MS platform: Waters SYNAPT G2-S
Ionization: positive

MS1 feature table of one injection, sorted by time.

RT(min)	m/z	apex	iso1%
9.47	158.1175	1.2e3	-
9.47	104.0706	9.4e2	-
9.47	441.2943	9.4e2	-
9.47	353.2083	8.8e2	-
9.47	457.2915	8.5e2	-
9.47	350.2691	7.6e2	-
9.47	136.0619	7.0e2	-
9.47	252.9717	6.9e2	-
9.47	471.3260	6.8e2	-
9.47	123.0552	6.5e2	-
9.47	180.1000	5.6e2	-
9.47	152.0586	4.7e2	-
9.47	369.4237	4.6e2	-
9.47	345.1995	4.1e2	-
9.55	171.1490	2.5e3	-
9.55	421.2306	1.2e3	-
9.55	178.1203	1.0e3	-
9.55	441.3178	9.8e2	-
9.55	427.3030	9.2e2	-
9.55	200.8625	9.0e2	-
9.55	132.0775	8.8e2	-
9.55	236.9975	8.2e2	-
9.55	138.0549	8.2e2	-
9.55	333.2758	8.0e2	-
9.55	579.3395	7.6e2	-
9.55	162.1119	6.7e2	-
9.55	230.2471	6.5e2	-
9.55	307.1875	5.7e2	-
9.55	705.5027	5.6e2	-
9.55	697.3133	5.2e2	-
9.55	100.0753	4.2e2	-
9.61	149.1330	2.1e3	-
9.61	265.1433	2.0e3	-
9.61	145.1022	1.4e3	-
9.61	114.0913	8.9e2	-
9.61	623.3719	8.1e2	-
9.61	282.2213	8.1e2	-
9.61	333.1514	7.6e2	-
9.61	218.9881	6.1e2	-
9.61	495.3247	5.5e2	-
9.61	114.0659	5.1e2	-
9.61	313.1610	4.2e2	-
9.70	381.0775	2.5e3	-
9.70	843.5026	1.4e3	42
9.70	509.3421	8.6e2	-
9.70	232.8102	7.2e2	-
9.70	143.0820	7.2e2	-
9.70	387.1343	6.3e2	-
9.75	279.0928	2.3e3	-
9.75	301.0746	2.0e3	-
9.75	171.0994	1.6e3	-
9.75	531.3624	1.2e3	-
9.75	182.0577	1.1e3	-
9.75	326.3763	1.1e3	-
9.75	705.4710	1.0e3	-
9.75	245.0970	9.9e2	-
9.75	593.3635	8.5e2	-
9.75	308.2058	7.3e2	-
9.75	184.8886	6.8e2	-
9.75	533.3812	6.3e2	-
9.75	220.1113	6.1e2	-
9.75	130.0860	3.9e2	-
9.75	401.1392	3.7e2	-
9.75	153.0665	3.5e2	-
9.83	377.2072	2.0e3	-
9.83	577.3679	2.0e3	-
9.83	174.1274	1.3e3	-
9.83	216.8361	1.1e3	-
9.83	187.1256	1.0e3	-
9.83	315.1764	9.3e2	-
9.83	337.2303	7.5e2	-
9.83	155.1544	5.9e2	-
9.83	371.1614	5.9e2	-
9.83	449.1985	5.6e2	-
9.83	149.0823	5.4e2	-
9.83	285.1295	5.4e2	-
9.83	262.1114	4.6e2	-
9.83	226.1591	3.8e2	-
9.83	367.1099	3.6e2	-
9.83	429.3159	3.5e2	-
9.83	165.1027	3.4e2	-
9.89	284.2946	1.9e3	-
9.89	606.3889	1.5e3	-
9.89	637.3857	1.5e3	-
9.89	385.2330	1.4e3	-
9.89	199.1802	1.3e3	-
9.89	603.3849	1.1e3	-
9.89	215.0883	7.7e2	-
9.89	176.1178	6.1e2	-
9.89	605.3947	5.6e2	-
9.89	677.4393	5.5e2	-
9.89	577.3504	5.4e2	-
9.89	185.9594	4.6e2	-
9.89	135.0920	3.7e2	-
9.95	509.3205	2.5e3	-
9.95	537.3472	1.9e3	-
9.95	405.1715	7.5e2	-
9.95	354.2825	5.2e2	-
9.95	193.1322	4.7e2	-
9.95	557.0907	4.2e2	-
9.95	382.0834	3.4e2	-
10.03	366.1114	5.1e2	-
10.03	725.2946	3.9e2	-
10.03	161.1072	3.8e2	-
10.09	607.3558	1.7e3	-
10.09	230.1374	8.0e2	-
10.09	231.1211	6.3e2	-
10.09	635.3863	6.2e2	-
10.09	274.1701	4.8e2	-
10.17	409.2696	2.5e3	-
10.17	332.3299	7.6e2	-
10.17	285.2028	5.5e2	-
10.17	649.3984	4.8e2	-
10.17	505.1648	3.6e2	-
10.17	191.1287	3.6e2	-
10.23	215.1252	2.6e3	-
10.23	273.0938	1.8e3	-
10.23	245.0992	1.0e3	-
10.23	271.1874	8.7e2	-
10.23	635.3940	7.9e2	-
10.23	802.5108	7.1e2	-
10.23	649.4171	6.6e2	-
10.23	289.1550	6.3e2	-
10.23	277.1044	4.9e2	-
10.23	227.1240	4.4e2	-
10.31	738.4560	2.2e3	-
10.31	561.3582	1.6e3	-
10.31	591.3591	1.1e3	-
10.31	537.3631	8.1e2	-
10.31	218.1070	7.8e2	-
10.31	621.3555	6.0e2	-
10.31	356.1893	5.7e2	-
10.31	337.2341	5.2e2	-
10.31	114.0913	4.4e2	-
10.31	148.1120	3.3e2	-
10.37	527.3989	2.7e3	-
10.37	615.4486	1.8e3	-
10.37	605.4045	1.1e3	-
10.43	595.9105	1.2e3	-
10.43	137.0708	9.0e2	-
10.43	499.8523	8.7e2	-
10.43	459.2711	7.3e2	-
10.43	421.1399	4.2e2	-
10.51	793.5408	1.5e3	-
10.51	355.1862	8.7e2	-
10.51	166.0976	8.1e2	-
10.51	373.2185	6.0e2	-
10.51	354.2850	5.0e2	-
10.57	377.1685	1.4e3	32
10.57	574.4111	1.3e3	-
10.57	780.5532	1.2e3	-
10.57	393.1426	1.1e3	-
10.57	271.1509	9.8e2	-
10.57	230.1426	9.1e2	-
10.57	218.9882	5.6e2	-
10.57	303.1027	4.7e2	-
10.65	301.1610	9.0e2	-
10.65	134.0959	3.9e2	-
10.65	175.1229	3.2e2	-
10.65	232.8959	3.0e2	-
10.65	172.1517	2.5e2	-
10.71	216.1273	5.2e2	-
10.71	377.2099	4.7e2	-
10.71	181.1156	3.6e2	-
10.71	489.1907	2.9e2	-
10.79	257.1351	1.2e3	-
10.79	469.3251	9.8e2	-
10.79	125.0907	9.0e2	-
10.79	765.5575	8.5e2	-
10.79	285.1292	5.9e2	-
10.79	382.3151	5.1e2	-
10.79	245.1358	4.4e2	-
10.79	167.1167	4.3e2	-
10.79	336.1254	3.9e2	-
10.79	430.3877	3.7e2	-
10.79	249.0468	3.6e2	-
10.79	166.1346	3.4e2	-
10.79	391.1546	3.3e2	-
10.79	240.0028	2.8e2	-
10.79	208.1451	2.7e2	-
10.84	628.3900	5.5e2	-
10.84	705.4708	5.3e2	-
10.84	354.2809	5.2e2	-
10.84	237.1696	4.2e2	-
10.84	226.1572	4.0e2	-
10.84	530.8437	3.6e2	-
10.84	838.5666	3.2e2	-
10.84	227.1272	3.2e2	-
10.84	325.2686	3.0e2	-
10.84	175.0333	2.5e2	-
10.84	150.0912	2.3e2	-
10.90	201.0729	1.2e3	-
10.90	175.1323	6.3e2	-
10.90	424.2831	5.1e2	-
10.90	304.2986	4.6e2	-
10.90	509.1961	4.4e2	-
10.90	114.8926	3.3e2	-
10.90	199.0942	3.2e2	-
10.98	537.3523	3.1e3	41
10.98	782.5675	2.1e3	36
10.98	261.1300	1.2e3	-
10.98	804.5474	1.1e3	-
10.98	318.1230	4.1e2	-
11.04	820.5194	9.5e2	52
11.04	446.8807	4.9e2	-
11.04	224.0296	4.0e2	-
11.04	292.0728	3.7e2	-
11.04	120.0807	3.3e2	-
11.04	192.1754	3.1e2	-
11.04	560.3756	3.0e2	-
11.04	621.4134	2.9e2	-
11.04	286.9517	2.6e2	-
11.04	546.8226	2.2e2	-
11.12	274.1706	5.2e2	-
11.12	414.2674	4.9e2	-
11.12	153.1018	4.3e2	-
11.12	614.8083	4.1e2	-
11.12	167.0790	3.3e2	-
11.12	259.1492	2.9e2	-
11.12	309.2034	2.8e2	-
11.12	376.2571	2.7e2	-
11.12	334.0961	2.2e2	-
11.12	421.3185	2.0e2	-
11.12	694.4265	1.9e2	-
11.18	305.1560	6.4e2	-
11.18	347.1289	4.4e2	-
11.18	190.0967	3.5e2	-
11.18	166.1080	2.9e2	-
11.18	266.8419	2.9e2	-
11.18	313.2112	2.8e2	-
11.18	396.8700	2.4e2	-
11.18	563.3563	2.4e2	-
11.26	361.1452	1.3e3	-
11.26	130.0650	6.0e2	-
11.26	838.5732	5.9e2	-
11.26	174.0814	4.0e2	-
11.26	226.1597	3.9e2	-
11.26	445.1637	3.9e2	-
11.26	192.1366	3.7e2	-
11.26	449.1982	3.5e2	-
11.26	610.1776	3.3e2	-
11.26	360.3614	2.3e2	-
11.31	816.5811	2.3e3	21
11.31	840.5784	2.3e3	-
11.31	377.1738	4.4e2	-
11.31	549.1925	3.7e2	-
11.31	122.0717	3.3e2	-
11.31	196.0718	3.0e2	-
11.37	779.1456	2.6e3	-
11.37	771.4697	7.3e2	-
11.37	833.5544	5.6e2	-
11.37	795.5951	4.8e2	-
11.37	165.1014	4.4e2	-
11.37	573.9049	3.1e2	-
11.37	249.1436	2.7e2	-
11.37	400.2176	2.4e2	-
11.37	200.1835	2.0e2	-
11.45	719.5200	1.4e3	-
11.45	245.1383	4.6e2	-
11.45	175.1223	2.7e2	-
11.45	273.1311	2.0e2	-
11.51	178.0972	2.7e2	-
11.51	172.0995	2.6e2	-
11.59	758.5656	6.0e2	-
11.59	191.0077	3.5e2	-
11.59	192.1137	3.4e2	-
11.59	232.1691	3.2e2	-
11.59	267.1327	2.6e2	-
11.65	203.1288	4.7e2	-
11.65	780.5482	4.3e2	62
11.65	437.2018	3.1e2	-
11.65	705.4953	3.0e2	-
11.65	379.1227	2.9e2	-
11.65	550.6284	2.6e2	-
11.65	329.2283	2.6e2	-
11.65	359.2014	2.5e2	-
11.65	163.0867	2.0e2	-
11.73	796.5220	6.1e2	-
11.73	149.1074	5.4e2	-
11.73	135.0916	4.0e2	-
11.73	794.6031	4.0e2	-
11.73	593.2190	3.4e2	-
11.73	234.1476	3.2e2	-
11.73	356.1886	3.1e2	-
11.73	350.2474	3.1e2	-
11.73	124.0758	3.0e2	-
11.73	401.1412	2.7e2	-
11.73	106.0653	2.6e2	-
11.73	445.1715	2.4e2	-
11.73	178.1592	2.2e2	-
11.78	132.0773	3.6e2	-
11.78	184.1121	3.1e2	-
11.78	291.1571	2.9e2	-
11.78	104.9600	2.0e2	-
11.84	179.0633	1.6e3	-
11.84	230.1435	9.7e2	-
11.84	164.1183	7.0e2	-
11.84	262.1130	4.0e2	-
11.84	114.0658	3.9e2	-
11.84	227.1250	3.9e2	-
11.84	366.1381	3.4e2	-
11.84	177.1021	3.4e2	-
11.84	351.1915	3.0e2	-
11.84	234.9620	2.8e2	-
11.84	637.2470	2.4e2	-
11.84	141.9833	2.3e2	-
11.84	176.0803	2.1e2	-
11.92	158.0964	1.2e3	-
11.92	815.5842	5.2e2	-
11.92	190.1085	4.3e2	-
11.92	258.2785	3.7e2	-
11.92	175.0973	2.8e2	-
11.92	181.1332	2.4e2	-
11.92	126.0773	2.1e2	-
11.92	218.1577	2.1e2	-
11.98	465.1706	6.4e2	-
11.98	277.1033	5.1e2	-
11.98	179.1171	4.0e2	-
11.98	192.1380	3.7e2	-
11.98	317.0498	3.4e2	-
11.98	649.4365	1.9e2	-
11.98	302.9246	1.8e2	-
12.06	123.0917	2.0e3	-
12.06	394.8721	1.1e3	-
12.06	162.1027	9.6e2	-
12.06	259.0940	3.6e2	-
12.06	204.1244	3.4e2	-
12.06	818.6648	3.3e2	-
12.06	313.2086	2.8e2	-
12.06	173.1066	2.7e2	-
12.06	189.0518	2.7e2	-
12.06	299.1834	2.0e2	-
12.12	355.2850	4.4e2	-
12.12	239.0914	4.2e2	-
12.12	305.0977	4.2e2	-
12.12	793.5964	4.2e2	-
12.12	195.1224	3.9e2	-
12.12	159.0925	3.3e2	-
12.12	127.0868	2.4e2	-
12.12	155.1178	2.1e2	-
12.20	166.1092	4.7e2	-
12.20	202.1344	3.9e2	-
12.20	289.1548	3.6e2	-
12.20	530.8535	3.5e2	-
12.20	313.2136	2.7e2	-
12.20	126.1107	2.5e2	-
12.20	171.0638	2.2e2	-
12.20	343.1742	1.7e2	-
12.25	347.1317	4.7e2	-
12.25	303.1019	4.3e2	-
12.25	172.1525	3.8e2	-
12.25	325.2705	3.0e2	-
12.25	156.0805	2.7e2	-
12.25	274.0961	2.7e2	-
12.25	681.2696	2.4e2	-
12.31	352.1013	4.5e2	-
12.31	174.1031	4.2e2	-
12.31	182.1899	4.1e2	-
12.31	126.0905	3.7e2	-
12.31	128.1433	2.7e2	-
12.31	293.1711	2.7e2	-
12.31	817.6709	2.6e2	-
12.39	333.0934	1.6e3	-
12.39	462.8586	8.6e2	-
12.39	747.5502	5.8e2	-
12.39	163.1233	4.9e2	-
12.39	201.1107	4.7e2	-
12.39	494.8086	3.9e2	-
12.39	444.2423	3.6e2	-
12.39	135.0026	3.2e2	-
12.39	417.1140	3.0e2	-
12.45	257.1360	1.4e3	-
12.45	331.2064	8.2e2	-
12.45	239.0875	3.8e2	-
12.45	214.1109	3.1e2	-
12.45	150.0913	2.8e2	-
12.45	165.0484	2.8e2	-
12.45	216.1356	2.2e2	-
12.53	834.5832	2.3e3	-
12.53	761.5647	2.3e3	33
12.53	429.2409	1.1e3	-
12.53	151.1231	6.2e2	-
12.53	230.1387	5.8e2	-
12.53	378.8940	4.2e2	-
12.53	165.1380	3.7e2	-
12.53	113.0709	3.6e2	-
12.53	496.3170	3.6e2	75
12.53	204.1487	2.0e2	-
12.59	233.0779	1.2e3	-
12.59	109.0760	1.2e3	-
12.59	360.2402	6.7e2	-
12.59	229.0676	5.1e2	-
12.59	305.1543	4.9e2	-
12.59	167.1181	4.5e2	-
12.59	162.1278	4.2e2	-
12.59	327.2282	4.0e2	-
12.59	329.2309	2.8e2	-
12.67	111.0916	1.0e3	-
12.67	381.1082	9.2e2	-
12.67	290.0715	7.8e2	-
